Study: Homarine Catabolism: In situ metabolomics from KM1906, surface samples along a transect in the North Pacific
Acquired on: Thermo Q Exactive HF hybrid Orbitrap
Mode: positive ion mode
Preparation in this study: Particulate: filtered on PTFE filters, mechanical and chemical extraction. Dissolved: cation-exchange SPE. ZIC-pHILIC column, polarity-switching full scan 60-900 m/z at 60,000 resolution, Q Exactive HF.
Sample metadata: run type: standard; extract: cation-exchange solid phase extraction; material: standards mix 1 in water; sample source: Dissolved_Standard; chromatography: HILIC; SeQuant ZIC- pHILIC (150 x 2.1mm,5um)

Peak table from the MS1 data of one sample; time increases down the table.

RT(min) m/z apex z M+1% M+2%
13.06 164.930 3.4e4 - - -
13.07 227.089 2.8e4 - - -
13.09 484.118 1.0e5 - - -
13.09 158.097 2.6e4 - - -
13.09 84.056 2.6e4 - - -
13.09 122.060 2.5e4 - - -
13.10 112.062 1.2e5 - - -
13.10 441.112 5.6e4 - - -
13.10 96.056 4.1e4 - - -
13.10 108.081 2.8e4 - - -
13.10 170.118 2.8e4 - - -
13.10 142.086 2.7e4 - - -
13.12 166.087 2.4e4 - - -
13.13 85.052 2.7e4 - - -
13.13 109.065 2.6e4 - - -
13.13 268.250 2.5e4 - - -
13.15 261.121 4.4e4 - - -
13.15 506.100 3.8e4 - - -
13.15 227.184 3.2e4 - - -
13.15 172.153 2.5e4 - - -
13.16 120.056 3.1e4 - - -
13.18 239.237 3.2e4 - - -
13.18 112.087 2.8e4 - - -
13.18 136.076 2.6e4 - - -
13.18 245.195 2.4e4 - - -
13.20 60.058 1.1e5 - - -
13.21 64.017 7.6e4 - - -
13.21 124.040 3.6e4 - - -
13.21 85.077 2.7e4 - - -
13.21 209.190 2.5e4 - - -
13.21 165.164 2.4e4 - - -
13.23 140.037 4.6e4 - - -
13.23 67.042 2.7e4 - - -
13.24 230.175 3.4e4 - - -
13.26 400.888 7.5e4 - - -
13.26 278.903 4.5e4 - - -
13.26 220.926 3.5e4 - - -
13.26 168.946 3.5e4 - - -
13.26 239.128 3.3e4 - - -
13.26 322.911 3.0e4 - - -
